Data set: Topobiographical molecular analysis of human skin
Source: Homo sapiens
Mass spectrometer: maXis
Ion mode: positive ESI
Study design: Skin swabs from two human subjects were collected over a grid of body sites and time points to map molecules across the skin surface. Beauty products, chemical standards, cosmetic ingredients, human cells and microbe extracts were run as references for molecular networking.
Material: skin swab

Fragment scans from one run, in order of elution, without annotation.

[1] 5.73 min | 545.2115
**abundant (above 40% of base peak)** 272.2195
**less abundant (10-40%)** 273.2245
**low abundance (below 10%)** 543.3377; 542.3325; 511.3534; 337.1053; 319.2673; 293.7112; 274.2237; 201.1132; 144.1086; 123.1212; 109.1028; 95.0855

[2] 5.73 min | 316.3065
**abundant (above 40% of base peak)** 298.3088; 149.0589; 105.0331
**less abundant (10-40%)** 299.3090; 177.0878; 150.0599
**low abundance (below 10%)** 314.1582; 299.0609; 280.3016; 279.2249; 277.2131; 273.2814; 272.2241; 259.2099; 257.2451; 225.0405; 207.0319; 191.1434; 178.0966; 172.0423; 164.1119; 151.0691; 126.9638; 123.0428; 116.0569; 111.1201; 109.1007; 99.0456

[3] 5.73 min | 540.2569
**abundant (above 40% of base peak)** 272.2205
**less abundant (10-40%)** 377.1940; 273.2214; 201.1107; 177.0909
**low abundance (below 10%)** 505.2404; 503.3479; 480.9873; 378.2023; 353.2455; 343.2726; 316.1889; 294.2021; 283.1499; 268.1652; 254.2183; 231.1145; 210.1502; 201.1442; 183.1746; 178.1009; 165.1246; 147.1122; 125.0978; 107.0812; 106.0305; 105.0303; 90.0549

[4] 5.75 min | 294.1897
**abundant (above 40% of base peak)** 277.2131; 219.2151; 165.1271; 135.1172
**less abundant (10-40%)** 292.2003; 281.1396; 250.1896; 248.2029; 247.2047; 223.1367; 222.1064; 181.1620; 181.1219; 179.1431; 173.1341; 171.0970; 164.9841; 164.1144; 150.0201; 149.1302; 147.1146; 144.0322; 141.1289; 127.0758; 112.0736; 111.0782; 109.1007; 91.0519

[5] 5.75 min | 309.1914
**abundant (above 40% of base peak)** 193.1206
**less abundant (10-40%)** 291.1929; 194.1219
**low abundance (below 10%)** 293.2056; 292.1917; 277.2164; 277.1105; 267.1534; 229.1932; 223.1209; 218.0480; 217.1477; 204.1044; 195.1288; 177.1270; 171.1152; 165.1246; 163.0338; 155.0116; 151.1131; 149.0992; 133.0981; 133.0637; 132.0725; 123.0435; 119.0857; 108.0855; 99.0785

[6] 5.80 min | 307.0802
**abundant (above 40% of base peak)** 291.1929; 163.0739
**less abundant (10-40%)** 292.1959; 273.1822; 263.2002; 245.1874; 171.1003; 165.0881; 164.0787; 153.0897; 105.0325
**low abundance (below 10%)** 299.1365; 289.2139; 289.1805; 286.1755; 267.1634; 264.2003; 247.2045; 221.0350; 179.1076; 177.1242; 151.1096; 147.0856; 145.0959; 143.1025; 135.0777; 125.0962; 109.0984

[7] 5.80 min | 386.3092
**abundant (above 40% of base peak)** 122.0793; 104.0688
**less abundant (10-40%)** 369.2985; 368.3140; 327.0823
**low abundance (below 10%)** 370.3141; 369.0690; 353.2678; 351.2227; 350.3035; 285.1238; 266.8093; 265.2544; 257.0665; 245.1023; 193.9878; 189.1257; 177.1306; 169.0203; 165.0224; 163.0727; 141.0084; 139.1097; 135.1126; 123.0803; 120.0574; 105.0713; 100.0752

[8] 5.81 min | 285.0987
**abundant (above 40% of base peak)** 163.0742; 105.0325
**less abundant (10-40%)** 283.1483; 164.0768; 106.0330
**low abundance (below 10%)** 269.2178; 268.2954; 266.2834; 265.0229; 253.2081; 251.1902; 250.2115; 249.1873; 243.2303; 237.1101; 235.1973; 233.1894; 221.9997; 217.2004; 191.1791; 187.1704; 177.1650; 163.1099; 137.1004; 135.1172; 133.1072; 129.0579; 103.0747

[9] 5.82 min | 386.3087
**abundant (above 40% of base peak)** 104.0692
**less abundant (10-40%)** 368.3149; 122.0788
**low abundance (below 10%)** 384.1685; 367.2901; 349.0567; 345.1795; 333.2936; 327.0789; 281.2194; 273.1399; 271.1491; 256.1969; 247.1608; 246.1117; 233.0447; 205.1851; 203.1369; 189.0217; 173.1288; 139.1190; 125.0933; 121.0987; 119.0834; 115.1078; 105.0689; 100.0712; 95.0813

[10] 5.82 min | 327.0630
**abundant (above 40% of base peak)** 325.1937; 293.2061; 285.2768; 202.2255; 165.0913; 152.0596; 125.0956
**less abundant (10-40%)** 316.3784; 316.1733; 310.3098; 307.1045; 305.0384; 303.2943; 296.1729; 296.1010; 275.1974; 247.1952; 243.1762; 229.1088; 228.1028; 225.2283; 225.0403; 175.1068; 153.0523; 132.9994; 131.0895; 115.0524; 109.0612

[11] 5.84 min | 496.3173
**abundant (above 40% of base peak)** 184.0720; 124.9980; 104.1056
**less abundant (10-40%)** 481.3788; 478.3327; 461.3303; 458.3757; 431.1710; 406.2759; 398.3642; 351.2112; 349.1055; 325.1945; 323.2256; 314.1487; 313.2722; 306.2510; 305.2116; 267.1596; 221.0406; 212.2532; 185.0761; 184.1199; 171.1227; 145.0981; 133.0864; 120.0136; 98.9786

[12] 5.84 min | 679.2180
**abundant (above 40% of base peak)** 365.1334; 337.1021
**less abundant (10-40%)** 366.1369; 338.1060
**low abundance (below 10%)** 677.4180; 677.3809; 671.0127; 660.4352; 588.7557; 537.7159; 534.1811; 519.3968; 508.8034; 458.7291; 429.1217; 367.1394; 344.1455; 317.1777; 315.1168; 281.1223; 270.1511; 225.1255; 223.1798; 217.1150; 213.1318; 191.1018; 128.0591; 107.0827

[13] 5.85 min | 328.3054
**abundant (above 40% of base peak)** 310.3083
**less abundant (10-40%)** 311.3108; 280.2985
**low abundance (below 10%)** 312.3150; 292.2977; 285.2791; 239.2283; 149.0588

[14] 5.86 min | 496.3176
**abundant (above 40% of base peak)** 184.0712; 124.9971; 104.1054
**less abundant (10-40%)** 491.7592; 480.3238; 478.3220; 445.1244; 428.2325; 379.2195; 366.7030; 364.1832; 348.1069; 337.0971; 321.1094; 313.1435; 293.1998; 283.1494; 261.1101; 255.2269; 255.1379; 251.1635; 207.1359; 184.1010; 183.1500; 173.0945; 166.0617; 145.8654; 119.0811

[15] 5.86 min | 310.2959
**abundant (above 40% of base peak)** 293.2596; 280.2980; 271.1422; 245.1890; 137.1281
**less abundant (10-40%)** 293.2066; 292.1964; 291.1918; 290.1642; 290.0829; 252.1205; 247.2011; 221.9697; 221.1499; 207.1345; 185.1126; 183.2092; 172.0629; 163.1121; 149.1275; 135.1170; 133.0978; 115.0543; 111.0403; 109.1005

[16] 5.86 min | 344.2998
**abundant (above 40% of base peak)** 163.0739; 105.0316
**less abundant (10-40%)** 342.2072; 283.2584; 164.0775; 106.0364
**low abundance (below 10%)** 342.2904; 327.0737; 294.6825; 284.2645; 283.0825; 279.2321; 273.1362; 250.0822; 205.1990; 203.1763; 194.1204; 188.9395; 187.1401; 184.1010; 164.1066; 161.0846; 153.0644; 149.1396; 117.0698; 113.0564; 102.8546; 96.0315

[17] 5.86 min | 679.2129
**abundant (above 40% of base peak)** 365.1331; 337.1015
**less abundant (10-40%)** 366.1383; 338.1053
**low abundance (below 10%)** 677.4443; 453.3322; 439.7006; 428.7099; 408.1414; 399.3290; 367.1449; 353.2373; 344.2008; 340.1078; 336.1959; 301.1027; 295.2289; 270.2295; 259.1325; 234.0764; 225.0370; 213.1289; 197.0119; 192.1035; 163.1121; 160.1196; 155.0682; 137.0559

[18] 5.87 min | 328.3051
**abundant (above 40% of base peak)** 310.3087
**less abundant (10-40%)** 311.3112; 149.0588
**low abundance (below 10%)** 314.2213; 312.3173; 296.2377; 295.2359; 292.2958; 285.2749; 281.3010; 280.2982; 275.2665; 271.2168; 271.0781; 268.0673; 240.0795; 229.1628; 209.0648; 153.1261; 143.0198; 118.0551; 109.1213

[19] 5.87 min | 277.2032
**abundant (above 40% of base peak)** 235.1716; 207.1392; 195.1348; 181.1186; 177.1255; 153.0892; 149.1285; 135.1169; 133.0980; 121.0994; 109.0995
**less abundant (10-40%)** 261.1273; 260.2092; 236.1740; 223.1632; 222.1535; 221.1550; 209.1471; 206.9602; 196.1436; 163.1458; 159.1148; 157.0952; 149.0936; 137.1297; 131.9810; 124.1234; 119.0834

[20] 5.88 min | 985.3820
**abundant (above 40% of base peak)** 905.4602; 905.4076; 904.4178; 805.3508; 686.3649; 682.4432; 656.8489; 626.2936; 575.2786; 565.2723; 399.3572; 363.2353; 350.1951; 337.1078; 333.1737; 323.1866; 320.9459; 260.1611; 241.0817; 197.0986; 191.0965; 173.1208; 155.0798; 147.1137; 145.0958; 131.0836; 129.0666; 117.0694

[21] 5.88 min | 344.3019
**abundant (above 40% of base peak)** 163.0739
**less abundant (10-40%)** 105.0313
**low abundance (below 10%)** 342.3516; 322.2008; 311.2188; 310.2060; 310.1815; 299.9208; 294.2529; 291.2285; 283.2516; 281.0626; 280.2898; 280.1068; 252.1302; 246.1990; 240.2295; 219.2031; 207.1032; 193.1937; 193.1163; 167.1051; 164.0740; 132.1021; 125.0955; 107.0824; 107.0359; 106.0353

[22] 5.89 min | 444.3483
**abundant (above 40% of base peak)** 436.8001; 429.0810; 424.3294; 411.2203; 407.3109; 376.1521; 326.1515; 323.1866; 312.2052; 308.2168; 297.2418; 284.2514; 271.0443; 255.1446; 245.0430; 233.0809; 229.1930; 220.0989; 203.1539; 201.1456; 196.0951; 189.1119; 159.1101; 130.0445; 99.0436; 95.0832
**less abundant (10-40%)** 387.1255; 178.0918

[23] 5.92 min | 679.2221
**abundant (above 40% of base peak)** 365.1342; 337.1013
**less abundant (10-40%)** 366.1369; 338.1044
**low abundance (below 10%)** 677.3281; 665.3611; 629.4430; 508.2531; 367.1392; 366.0531; 362.1230; 357.2968; 351.6854; 340.3286; 339.2924; 339.1101; 337.2204; 335.2169; 335.1871; 321.1743; 317.3094; 317.1802; 168.1040; 164.0763; 163.0733; 150.0629; 147.0399; 105.0327

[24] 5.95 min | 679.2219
**abundant (above 40% of base peak)** 365.1348; 337.1030
**less abundant (10-40%)** 366.1386; 338.1039
**low abundance (below 10%)** 677.4045; 638.4277; 624.4167; 491.3235; 467.7155; 412.2169; 405.0631; 367.1406; 339.1103; 337.9228; 335.1800; 305.2016; 289.1732; 262.1629; 239.1071; 232.0795; 177.0908; 173.0764; 164.0775; 163.0725; 149.0888; 117.0700; 109.1027; 105.0323

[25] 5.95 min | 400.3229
**abundant (above 40% of base peak)** 384.3127; 366.3381; 363.1675; 359.0834; 358.1572; 341.2677; 341.0916; 341.0181; 340.3136; 330.2155; 319.0824; 316.2405; 313.2108; 313.1791; 296.2952; 288.1666; 283.2630; 239.2301; 231.0750; 213.1147; 202.1661; 194.1262; 193.1523; 163.0745; 129.0782; 114.1032; 105.0296
**less abundant (10-40%)** 267.1550

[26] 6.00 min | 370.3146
**abundant (above 40% of base peak)** 309.2768; 251.2366; 183.1350
**less abundant (10-40%)** 353.2646; 351.2488; 324.1882; 310.2785; 280.2300; 253.2101; 245.1862; 205.1920; 177.0500; 165.1193; 163.0692; 161.0949; 146.0506; 139.1072; 138.9994; 130.0801; 127.0757; 119.0856; 114.9649; 107.0832; 106.0856; 106.0469; 99.0416; 97.1023; 91.0519

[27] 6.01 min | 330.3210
**abundant (above 40% of base peak)** 312.3253; 149.0581
**less abundant (10-40%)** 313.3273; 294.3156; 253.2119; 105.0310
**low abundance (below 10%)** 314.3252; 296.2824; 295.1951; 293.2445; 290.1842; 278.3064; 275.2040; 268.2971; 247.2015; 235.2188; 233.0740; 231.2244; 210.0378; 178.1640; 157.0937; 156.1175; 150.0578; 123.1133; 120.0617; 113.1327; 113.0904; 105.0643

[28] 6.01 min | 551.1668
**abundant (above 40% of base peak)** 193.0840; 149.0583
**less abundant (10-40%)** 105.0322
**low abundance (below 10%)** 549.3371; 548.3726; 385.1258; 342.1047; 341.0985; 245.1396; 194.0863; 151.0641; 150.0614; 145.0959; 109.0686; 106.0338

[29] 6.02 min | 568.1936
**abundant (above 40% of base peak)** 341.1000; 193.0842; 149.0580
**less abundant (10-40%)** 342.1015; 105.0325
**low abundance (below 10%)** 533.3370; 385.1256; 363.2549; 194.0890; 151.0682; 150.0618; 149.0986; 106.0352

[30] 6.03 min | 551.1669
**abundant (above 40% of base peak)** 149.0582
**less abundant (10-40%)** 341.1005; 194.0881; 193.0825; 163.0765; 150.0612; 106.0337; 105.0332
**low abundance (below 10%)** 549.3377; 532.3549; 396.2828; 385.1454; 367.1531; 349.1953; 337.0991; 334.1655; 303.1837; 295.0731; 294.1066; 264.0141; 213.1670; 208.9013; 193.0502; 191.1022; 155.0685; 148.0517; 116.0612; 107.0401
